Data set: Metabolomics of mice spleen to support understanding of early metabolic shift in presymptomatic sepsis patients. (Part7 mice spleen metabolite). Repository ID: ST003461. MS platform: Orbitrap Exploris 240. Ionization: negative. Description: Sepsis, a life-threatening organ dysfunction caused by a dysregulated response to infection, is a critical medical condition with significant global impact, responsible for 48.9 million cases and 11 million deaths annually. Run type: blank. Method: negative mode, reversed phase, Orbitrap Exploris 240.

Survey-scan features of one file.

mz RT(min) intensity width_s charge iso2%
223.902 11.51 1.3e5 8 - -
219.951 11.54 1.1e5 12 - -
100.934 11.60 1.7e6 6 - -
68.996 11.63 1.2e6 15 - -
100.934 11.64 9.7e5 2 - -
219.951 11.71 1.1e5 11 - -
223.901 11.71 1.1e5 9 - -
462.878 11.75 9.8e4 63 - -
680.058 11.76 9.6e4 5 1 -
68.996 11.77 1.2e6 10 - -
223.901 11.80 1.5e5 12 - -
100.934 11.94 1.6e6 18 - -
223.901 11.95 1.3e5 11 - -
68.996 11.96 1.1e6 9 - -
219.951 11.98 1.1e5 28 - -
68.996 12.07 1.1e6 6 - -
145.931 12.10 2.9e6 9 - -
100.934 12.10 2.0e6 10 - -
223.901 12.12 1.1e5 3 - -
223.901 12.19 1.1e5 3 - -
145.931 12.26 2.6e6 8 - -
100.934 12.28 1.8e6 13 - -
219.951 12.28 1.2e5 30 - -
200.859 12.28 1.1e5 3 - -
68.996 12.29 1.1e6 11 - -
102.934 12.38 9.7e4 9 - -
100.934 12.44 2.0e6 31 - -
223.901 12.45 1.2e5 16 - -
68.996 12.53 1.1e6 8 - -
223.902 12.54 1.1e5 10 - -
223.901 12.65 1.3e5 4 - -
219.951 12.69 1.1e5 9 - -
223.901 12.85 1.2e5 14 - -
219.951 12.85 1.1e5 10 - -
100.934 12.93 1.8e6 4 - -
219.951 12.96 1.0e5 11 - -
223.901 12.97 1.2e5 10 - -
145.931 13.09 3.0e6 53 - -
219.951 13.09 1.1e5 7 - -
100.934 13.10 1.9e6 9 - -
223.901 13.10 1.0e5 13 - -
223.901 13.22 1.1e5 5 - -
219.951 13.25 1.0e5 16 - -
100.934 13.26 1.7e6 9 - -
68.996 13.29 1.1e6 71 - -
223.901 13.31 1.1e5 7 - -
100.934 13.32 1.0e6 3 - -
100.934 13.44 1.8e6 16 - -
223.902 13.50 1.2e5 15 - -
223.901 13.61 1.0e5 3 - -
145.931 13.62 3.0e6 36 - -
133.907 13.62 2.0e5 334 - -
223.901 13.66 1.2e5 3 - -
223.902 13.70 1.2e5 7 - -
100.934 13.77 1.7e6 15 - -
219.951 13.77 1.3e5 29 - -
68.996 13.88 1.1e6 21 - -
223.901 13.88 1.2e5 6 - -
223.902 13.92 1.2e5 4 - -
219.951 13.99 1.2e5 9 - -
223.901 14.07 1.1e5 11 - -
100.934 14.11 2.2e6 9 - -
200.859 14.11 1.0e5 3 - -
219.951 14.12 1.4e5 12 - -
223.901 14.12 1.3e5 11 - -
100.934 14.27 2.1e6 11 - -
219.951 14.27 1.4e5 8 - -
223.901 14.30 1.3e5 5 - -
68.996 14.38 1.4e6 15 - -
474.193 14.40 3.5e5 12 1 -
100.934 14.42 2.7e6 9 - -
460.213 14.42 1.5e5 14 - -
456.132 14.42 1.0e5 13 - -
412.192 14.43 1.0e6 9 1 5
425.170 14.43 2.6e5 9 1 -
464.164 14.43 2.0e5 14 1 33
383.190 14.43 1.7e5 9 1 -
402.164 14.43 1.6e5 9 1 33
450.184 14.43 1.3e5 12 1 34
454.135 14.43 1.3e5 15 - -
200.859 14.43 1.2e5 12 - -
255.929 14.43 1.1e5 30 - -
100.934 14.59 2.0e6 7 - -
219.951 14.60 1.3e5 36 - -
223.902 14.67 1.4e5 22 - -
223.901 14.77 1.2e5 7 - -
100.934 14.78 2.1e6 6 - -
200.859 14.78 1.1e5 3 - -
100.934 14.83 1.3e6 3 - -
223.901 14.88 1.1e5 5 - -
